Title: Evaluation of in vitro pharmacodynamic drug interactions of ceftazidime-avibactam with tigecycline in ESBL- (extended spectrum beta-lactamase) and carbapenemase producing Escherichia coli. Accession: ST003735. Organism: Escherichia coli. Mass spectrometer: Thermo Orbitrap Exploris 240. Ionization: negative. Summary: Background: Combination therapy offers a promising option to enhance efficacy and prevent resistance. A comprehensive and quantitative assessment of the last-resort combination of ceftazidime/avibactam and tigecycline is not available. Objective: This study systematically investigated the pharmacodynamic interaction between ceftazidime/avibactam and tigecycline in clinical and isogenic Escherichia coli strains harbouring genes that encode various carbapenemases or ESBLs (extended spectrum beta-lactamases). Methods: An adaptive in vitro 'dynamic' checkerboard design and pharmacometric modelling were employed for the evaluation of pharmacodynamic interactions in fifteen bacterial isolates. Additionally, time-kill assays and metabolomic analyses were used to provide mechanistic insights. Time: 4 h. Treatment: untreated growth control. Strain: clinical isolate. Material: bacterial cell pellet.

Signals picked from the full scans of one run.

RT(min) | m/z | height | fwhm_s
10.21 | 73.0296 | 3.7e5 | 5
10.22 | 61.0182 | 1.9e6 | 2
10.25 | 89.0245 | 4.3e5 | 10
10.27 | 61.0182 | 2.0e6 | 6
10.27 | 73.0296 | 3.7e5 | 4
10.27 | 321.0496 | 1.4e5 | 9
10.28 | 132.8680 | 8.0e5 | 6
10.30 | 156.9910 | 6.6e5 | 11
10.30 | 83.0252 | 3.4e5 | 14
10.33 | 132.8680 | 7.7e5 | 4
10.33 | 156.9910 | 5.9e5 | 2
10.34 | 221.8007 | 1.3e5 | 105
10.34 | 242.0856 | 9.7e4 | 58
10.36 | 61.0182 | 1.9e6 | 4
10.37 | 61.0181 | 1.8e6 | 5
10.37 | 155.0019 | 4.2e5 | 15
10.40 | 61.0182 | 1.9e6 | 4
10.40 | 417.5720 | 8.1e4 | 6
10.41 | 127.0014 | 7.2e5 | 6
10.41 | 235.9739 | 1.3e5 | 141
10.42 | 132.8680 | 7.7e5 | 6
10.42 | 377.0923 | 1.1e5 | 66
10.43 | 203.0233 | 9.0e4 | 96
10.48 | 61.0182 | 1.8e6 | 3
10.48 | 127.0014 | 6.6e5 | 11
10.49 | 123.9022 | 4.7e5 | 9
10.49 | 73.0296 | 3.8e5 | 7
10.50 | 61.0182 | 1.8e6 | 3
10.50 | 256.1305 | 1.3e6 | 6
10.51 | 131.0352 | 1.7e5 | 6
10.51 | 338.1338 | 9.4e4 | 6
10.52 | 132.8680 | 7.5e5 | 4
10.52 | 134.8948 | 2.6e5 | 4
10.53 | 61.0182 | 1.9e6 | 3
10.53 | 89.0245 | 4.0e5 | 4
10.56 | 61.0181 | 1.9e6 | 3
10.57 | 61.0181 | 1.9e6 | 3
10.58 | 194.9060 | 5.1e5 | 9
10.58 | 134.8948 | 3.5e5 | 6
10.58 | 137.1047 | 1.2e5 | 218
10.59 | 136.8634 | 1.7e5 | 23
10.61 | 132.8680 | 6.9e5 | 2
10.61 | 156.9910 | 6.0e5 | 4
10.65 | 132.8680 | 6.4e5 | 3
10.65 | 156.9910 | 5.8e5 | 3
10.67 | 61.0182 | 1.8e6 | 3
10.67 | 127.0014 | 5.7e5 | 5
10.67 | 73.0296 | 3.8e5 | 7
10.68 | 89.0245 | 4.0e5 | 9
10.70 | 156.9910 | 5.7e5 | 6
10.71 | 61.0181 | 1.9e6 | 4
10.71 | 89.0245 | 4.2e5 | 13
10.71 | 83.0251 | 3.3e5 | 8
10.73 | 134.8950 | 3.6e5 | 6
10.76 | 127.0014 | 5.2e5 | 3
10.76 | 106.0412 | 1.1e5 | 3
10.77 | 61.0181 | 1.9e6 | 5
10.77 | 132.8680 | 6.3e5 | 6
10.77 | 65.0146 | 1.7e5 | 35
10.78 | 194.9060 | 6.4e5 | 4
10.78 | 172.9581 | 2.6e5 | 44
10.79 | 127.0014 | 5.4e5 | 5
10.80 | 160.0825 | 6.4e5 | 6
10.81 | 156.9911 | 5.6e5 | 9
10.81 | 123.9022 | 4.5e5 | 6
10.86 | 123.9022 | 4.2e5 | 3
10.87 | 179.0383 | 1.5e5 | 59
10.88 | 73.0296 | 3.7e5 | 7
10.88 | 231.0988 | 2.5e5 | 7
10.89 | 134.8950 | 5.2e5 | 5
10.90 | 123.9022 | 4.4e5 | 7
10.92 | 132.8680 | 6.7e5 | 6
10.94 | 131.0351 | 3.3e5 | 10
10.94 | 410.5642 | 2.0e5 | 6
10.95 | 61.0181 | 1.9e6 | 4
10.95 | 160.0825 | 6.7e5 | 8
10.95 | 156.9910 | 5.6e5 | 7
10.95 | 83.0252 | 3.6e5 | 18
10.97 | 288.1203 | 1.5e6 | 6
10.97 | 245.1144 | 6.8e5 | 6
10.97 | 158.9393 | 3.6e5 | 16
10.98 | 61.0181 | 1.8e6 | 5
10.98 | 310.1023 | 1.6e5 | 8
11.01 | 123.9022 | 4.2e5 | 3
11.02 | 61.0182 | 1.9e6 | 2
11.02 | 249.0552 | 1.0e6 | 6
11.03 | 73.0296 | 3.9e5 | 6
11.03 | 271.0372 | 1.3e5 | 7
11.03 | 128.0355 | 8.2e4 | 9
11.05 | 123.9022 | 3.9e5 | 4
11.07 | 61.0181 | 1.9e6 | 4
11.07 | 132.8680 | 7.5e5 | 12
11.08 | 136.8634 | 1.7e5 | 14
11.09 | 61.0182 | 1.9e6 | 3
11.10 | 61.0182 | 1.9e6 | 4
11.11 | 160.0825 | 5.3e5 | 4
11.12 | 61.0182 | 1.9e6 | 3
11.12 | 156.9910 | 5.6e5 | 11
11.12 | 276.0233 | 4.0e5 | 101
11.12 | 278.0187 | 1.6e5 | 99
11.19 | 116.9287 | 6.7e5 | 47
11.20 | 272.8834 | 1.9e5 | 32
11.20 | 278.0007 | 8.8e4 | 89
11.20 | 235.9538 | 8.0e4 | 29
11.21 | 160.0825 | 8.7e5 | 9
11.21 | 208.9348 | 1.8e5 | 71
11.22 | 268.0863 | 2.9e5 | 6
11.23 | 83.0252 | 3.6e5 | 8
11.25 | 350.0409 | 9.6e4 | 12
11.25 | 679.1059 | 8.4e4 | 10
11.26 | 328.0588 | 1.3e6 | 9
11.26 | 155.0019 | 5.2e5 | 60
11.26 | 613.1601 | 4.7e5 | 4
11.26 | 272.0890 | 4.5e5 | 6
11.26 | 344.0329 | 4.4e5 | 9
11.26 | 89.0245 | 4.2e5 | 14
11.26 | 635.1422 | 4.2e5 | 6
11.26 | 65.0146 | 1.9e5 | 23
11.26 | 179.0383 | 1.8e5 | 35
11.26 | 288.0663 | 1.6e5 | 6
11.26 | 651.1162 | 1.3e5 | 6
11.26 | 76.5199 | 1.3e5 | 6
11.26 | 410.0622 | 1.2e5 | 12
11.26 | 675.1211 | 1.1e5 | 6
11.27 | 406.0024 | 9.3e5 | 4
11.27 | 307.0748 | 4.5e5 | 6
11.27 | 653.1393 | 3.1e5 | 5
11.27 | 657.1244 | 1.5e5 | 8
11.27 | 428.0595 | 1.4e5 | 10
11.27 | 187.0250 | 9.9e4 | 6
11.27 | 673.0987 | 7.9e4 | 8
11.28 | 245.1144 | 3.1e5 | 6
11.28 | 325.9912 | 1.6e5 | 5
11.31 | 106.0412 | 4.2e5 | 2
11.31 | 664.1178 | 1.0e5 | 6
11.31 | 91.0303 | 1.0e5 | 51
11.32 | 110.9854 | 1.1e5 | 9
11.34 | 167.8778 | 4.3e5 | 6
11.34 | 169.8774 | 4.0e5 | 6
11.34 | 158.9120 | 1.9e5 | 4
11.34 | 160.9117 | 1.7e5 | 5
11.34 | 208.9348 | 1.7e5 | 7
11.34 | 171.8745 | 1.3e5 | 5
11.35 | 116.9287 | 7.4e5 | 11
11.35 | 123.9022 | 4.3e5 | 20
11.35 | 272.8834 | 2.1e5 | 6
11.35 | 169.8749 | 1.4e5 | 5
11.36 | 146.9662 | 1.0e6 | 6
11.36 | 160.0825 | 7.2e5 | 9
11.36 | 245.0601 | 1.1e5 | 5
11.37 | 278.0008 | 9.9e4 | 7
11.38 | 235.9538 | 8.8e4 | 7
11.41 | 89.0245 | 4.3e5 | 17
11.42 | 123.9022 | 4.3e5 | 16
11.42 | 231.0236 | 1.8e5 | 6
11.43 | 158.9393 | 5.2e5 | 40
11.43 | 73.0296 | 4.4e5 | 26
11.44 | 744.1050 | 1.9e5 | 6
11.45 | 540.0539 | 2.1e6 | 7
11.45 | 662.6032 | 2.7e5 | 4
11.45 | 73.5677 | 2.0e5 | 4
11.45 | 406.0024 | 1.9e5 | 7
11.46 | 309.0401 | 9.8e4 | 6
11.47 | 133.0522 | 5.3e5 | 3
11.47 | 133.0144 | 3.3e5 | 12
11.47 | 136.8634 | 1.5e5 | 16
11.47 | 814.1715 | 1.1e5 | 6
11.48 | 128.0355 | 7.8e5 | 4
11.48 | 306.0404 | 2.1e5 | 7
11.48 | 100.9337 | 1.8e5 | 5
11.48 | 188.9844 | 9.1e4 | 4
11.48 | 313.0334 | 8.5e4 | 5
11.48 | 404.5601 | 8.3e4 | 6
11.49 | 150.0596 | 6.7e5 | 3
11.49 | 809.1546 | 2.1e5 | 6
11.49 | 145.0508 | 8.9e4 | 11
11.50 | 403.5563 | 1.1e6 | 7
11.50 | 250.9880 | 9.1e5 | 8
11.50 | 187.9843 | 8.5e5 | 7
11.50 | 217.0831 | 4.3e5 | 6
11.50 | 191.0199 | 4.1e5 | 9
11.50 | 173.0447 | 2.4e5 | 8
11.50 | 165.9603 | 2.2e5 | 8
11.50 | 227.9608 | 2.1e5 | 8
11.50 | 152.0598 | 1.4e5 | 5
11.50 | 831.1368 | 1.2e5 | 6
11.50 | 147.0432 | 1.1e5 | 4
11.50 | 251.9883 | 9.2e4 | 7
11.51 | 61.0181 | 2.1e6 | 8
11.51 | 183.9709 | 1.7e6 | 7
11.51 | 245.9713 | 1.6e6 | 8
11.51 | 128.0355 | 1.1e6 | 3
11.51 | 133.0522 | 1.0e6 | 3
11.51 | 150.0594 | 9.4e5 | 4
11.51 | 102.0562 | 6.7e5 | 6
11.51 | 132.8680 | 5.8e5 | 34
11.51 | 106.0696 | 5.1e5 | 6
11.51 | 168.0280 | 3.9e5 | 8
11.51 | 201.9815 | 3.3e5 | 6
11.51 | 336.0721 | 2.4e5 | 5
11.51 | 331.0552 | 2.3e5 | 4
11.51 | 205.9949 | 1.8e5 | 8
11.51 | 246.9713 | 1.5e5 | 8
11.51 | 228.0491 | 1.3e5 | 9
11.51 | 169.9738 | 1.2e5 | 8
11.51 | 232.9776 | 9.4e4 | 8
11.51 | 103.0038 | 9.1e4 | 27
11.51 | 233.0659 | 8.2e4 | 7
11.51 | 243.9768 | 7.9e4 | 6
11.52 | 320.0980 | 8.7e5 | 4
11.52 | 315.0812 | 8.0e5 | 4
11.52 | 342.0801 | 2.6e5 | 5
11.52 | 337.0634 | 2.1e5 | 6
11.52 | 184.9710 | 2.0e5 | 6
11.52 | 358.0542 | 1.7e5 | 4
11.52 | 364.0623 | 1.1e5 | 5
11.52 | 188.9845 | 9.7e4 | 4
11.52 | 146.0689 | 8.0e4 | 6
11.53 | 98.0249 | 2.8e5 | 9
11.53 | 325.1148 | 2.2e5 | 6
11.53 | 102.0383 | 1.5e5 | 8
11.53 | 353.0374 | 1.3e5 | 6
11.53 | 146.0230 | 1.2e5 | 3
11.53 | 380.0361 | 8.4e4 | 6
11.53 | 181.9765 | 8.3e4 | 7
11.54 | 359.0455 | 8.8e4 | 4
11.55 | 245.1144 | 2.3e5 | 8
11.55 | 218.9424 | 1.7e5 | 10
11.55 | 133.9919 | 8.7e4 | 25
11.56 | 163.0402 | 3.1e5 | 6
11.56 | 236.0404 | 7.9e4 | 5
11.57 | 305.0790 | 2.4e5 | 5
11.57 | 310.0957 | 1.2e5 | 5
11.57 | 181.0508 | 1.0e5 | 6
11.57 | 91.0554 | 9.4e4 | 6
11.59 | 136.8918 | 7.6e5 | 8
11.59 | 165.0195 | 4.2e5 | 26
11.59 | 192.9116 | 1.6e5 | 19
11.59 | 304.9792 | 1.3e5 | 24
11.59 | 180.9910 | 1.3e5 | 8
11.59 | 260.0077 | 9.9e4 | 11
11.59 | 137.8920 | 9.3e4 | 17
11.60 | 271.0937 | 2.9e5 | 8
11.60 | 135.0405 | 2.9e5 | 9
11.60 | 145.9827 | 9.9e4 | 7
11.60 | 127.9721 | 8.3e4 | 6
11.61 | 295.0767 | 4.7e5 | 7
11.61 | 235.9691 | 2.3e5 | 6
11.61 | 311.0506 | 9.6e4 | 6
11.61 | 291.0633 | 8.0e4 | 7
11.62 | 61.0182 | 2.0e6 | 7
11.62 | 132.0304 | 7.5e5 | 7
11.62 | 133.0144 | 2.6e5 | 10
11.62 | 91.0506 | 2.4e5 | 11
11.63 | 132.9004 | 1.2e5 | 18
11.63 | 237.9530 | 1.1e5 | 22
11.63 | 136.0406 | 8.6e4 | 3
11.63 | 161.9138 | 8.4e4 | 15
11.65 | 136.8918 | 7.4e5 | 6
11.65 | 176.8435 | 1.1e5 | 37
11.65 | 240.0289 | 8.6e4 | 18
11.66 | 195.9060 | 4.3e5 | 18
11.66 | 221.0214 | 4.1e5 | 14
11.66 | 274.1047 | 1.8e5 | 7
11.66 | 178.8432 | 1.0e5 | 39
11.67 | 236.9530 | 8.4e5 | 23
11.69 | 251.9847 | 1.9e5 | 16
11.70 | 73.0296 | 4.4e5 | 13
11.70 | 106.0412 | 1.7e5 | 4
11.71 | 91.0303 | 8.6e4 | 32
11.72 | 136.8918 | 6.7e5 | 7
11.73 | 231.0988 | 4.3e5 | 5
11.73 | 243.0624 | 3.8e5 | 5
11.74 | 357.0038 | 3.2e5 | 6
11.74 | 127.0014 | 3.2e5 | 28
11.75 | 116.9287 | 8.2e5 | 24
11.75 | 188.0567 | 4.3e5 | 8
11.75 | 239.0675 | 2.9e5 | 6
11.75 | 213.0883 | 7.9e4 | 6
11.76 | 279.0600 | 1.7e5 | 6
11.77 | 61.0182 | 2.0e6 | 5
11.77 | 117.9288 | 1.1e5 | 25
11.78 | 136.8634 | 1.0e5 | 22
11.79 | 208.9348 | 2.2e5 | 15
11.80 | 156.9911 | 4.3e5 | 6
11.80 | 210.9318 | 9.1e4 | 16
11.82 | 117.0194 | 8.2e5 | 4
11.82 | 89.0245 | 4.3e5 | 31
11.82 | 160.0825 | 3.2e5 | 9
11.83 | 179.0383 | 1.6e5 | 8
11.84 | 73.0296 | 6.7e5 | 3
11.84 | 245.0601 | 8.0e4 | 12
11.88 | 61.0182 | 1.9e6 | 3
11.88 | 174.0410 | 5.3e5 | 6
11.89 | 73.0296 | 2.0e6 | 3
11.90 | 156.9911 | 4.5e5 | 20
11.90 | 179.0383 | 1.5e5 | 2
11.91 | 117.0155 | 1.5e5 | 9
11.92 | 117.0019 | 2.0e5 | 4
11.92 | 145.0508 | 1.1e5 | 8
11.93 | 123.9022 | 3.9e5 | 18
11.94 | 117.0370 | 2.4e5 | 3
11.95 | 61.0182 | 2.1e6 | 8
11.95 | 117.0167 | 3.1e5 | 5
11.98 | 61.0182 | 2.0e6 | 5
11.98 | 276.0523 | 9.0e4 | 8
11.99 | 99.0089 | 1.2e6 | 5
11.99 | 201.9971 | 1.2e6 | 8
11.99 | 257.0281 | 1.0e6 | 5
11.99 | 216.9447 | 9.7e5 | 8
11.99 | 199.0226 | 1.6e5 | 8
11.99 | 294.9839 | 1.3e5 | 6
12.00 | 273.0020 | 2.4e5 | 5
12.00 | 279.0099 | 1.9e5 | 6
12.00 | 300.9919 | 1.7e5 | 7
12.00 | 223.7986 | 1.3e5 | 87
12.01 | 316.9659 | 1.7e5 | 7
12.01 | 171.0066 | 1.1e5 | 5
12.01 | 397.0371 | 8.9e4 | 4
12.01 | 217.9449 | 8.2e4 | 9
12.02 | 221.8007 | 1.1e5 | 96
12.03 | 117.0235 | 1.2e5 | 7
12.03 | 221.0046 | 1.1e5 | 12
12.04 | 61.0183 | 1.9e6 | 3
12.04 | 401.0163 | 1.0e5 | 8
12.05 | 229.0120 | 2.3e5 | 6
12.06 | 61.0182 | 1.9e6 | 3
12.07 | 145.0144 | 3.0e5 | 3
12.08 | 101.0245 | 1.7e5 | 7
12.10 | 61.0182 | 1.8e6 | 3
12.10 | 194.9060 | 1.1e6 | 20
12.10 | 136.8634 | 1.2e5 | 8
12.11 | 606.0745 | 6.5e5 | 5
12.11 | 628.0561 | 1.2e5 | 5
12.12 | 302.5338 | 1.1e5 | 5
12.13 | 65.0146 | 1.8e5 | 23
12.13 | 106.0412 | 1.6e5 | 3
12.16 | 61.0181 | 1.8e6 | 4
12.17 | 146.9661 | 1.5e6 | 25
12.17 | 131.0351 | 2.3e5 | 16
12.19 | 73.0296 | 5.8e5 | 4
12.19 | 179.0383 | 1.7e5 | 25
12.19 | 306.0499 | 1.7e5 | 7
12.20 | 119.9471 | 9.4e4 | 23
12.20 | 243.0988 | 8.0e4 | 4
12.22 | 127.0014 | 2.9e5 | 11
12.25 | 61.0182 | 1.9e6 | 5
12.25 | 73.0296 | 4.8e5 | 5
12.25 | 132.8680 | 4.5e5 | 4
12.26 | 83.0252 | 4.0e5 | 13
12.27 | 61.0182 | 1.9e6 | 3
12.27 | 117.0195 | 1.0e6 | 7
12.28 | 132.8680 | 4.6e5 | 3
12.28 | 136.8634 | 1.2e5 | 4
12.29 | 106.0412 | 1.8e5 | 4
12.29 | 65.0146 | 1.7e5 | 6
12.32 | 61.0182 | 1.9e6 | 6
12.32 | 172.9581 | 3.4e5 | 12
12.33 | 196.9945 | 1.3e5 | 25
12.34 | 154.9476 | 8.0e4 | 23
12.36 | 134.8651 | 2.9e5 | 29
12.36 | 136.8634 | 1.5e5 | 4
12.36 | 232.9249 | 9.3e4 | 24
12.36 | 286.9121 | 8.8e4 | 26
12.37 | 132.8680 | 5.5e5 | 11
12.37 | 562.0484 | 2.4e5 | 5
12.37 | 766.1077 | 1.4e5 | 9
12.38 | 383.0529 | 7.3e5 | 8
12.38 | 134.8951 | 5.2e5 | 4
12.38 | 89.0245 | 4.1e5 | 18
12.38 | 393.5422 | 1.9e5 | 7
12.38 | 383.5486 | 1.0e5 | 8
12.39 | 273.1207 | 7.9e5 | 5
12.39 | 255.1101 | 1.6e5 | 5
12.39 | 250.9818 | 1.4e5 | 26
12.39 | 278.0007 | 1.4e5 | 26
12.39 | 229.0832 | 8.6e4 | 6
12.40 | 61.0182 | 2.0e6 | 9
12.40 | 116.9287 | 5.3e5 | 3
12.41 | 83.0252 | 4.2e5 | 7
12.41 | 136.8634 | 1.2e5 | 5
12.41 | 91.0303 | 8.6e4 | 49
12.42 | 313.9312 | 1.3e5 | 28
12.43 | 96.9697 | 1.5e6 | 2
12.43 | 78.9591 | 1.9e5 | 3
12.44 | 233.0781 | 9.3e5 | 5
12.44 | 235.9538 | 1.2e5 | 25
12.45 | 147.0301 | 1.5e6 | 7
12.45 | 134.8948 | 8.6e5 | 6
12.45 | 245.1144 | 1.5e5 | 5
12.45 | 129.0195 | 1.3e5 | 9
12.46 | 133.0144 | 4.4e5 | 7
12.47 | 60.0175 | 1.1e5 | 4
12.48 | 178.9729 | 2.0e5 | 15
12.48 | 290.0996 | 8.0e4 | 6
12.49 | 182.9971 | 2.0e5 | 8
12.49 | 231.0625 | 1.3e5 | 4
12.49 | 434.8648 | 1.2e5 | 12
12.49 | 532.8413 | 8.6e4 | 9
12.49 | 352.8620 | 8.0e4 | 14
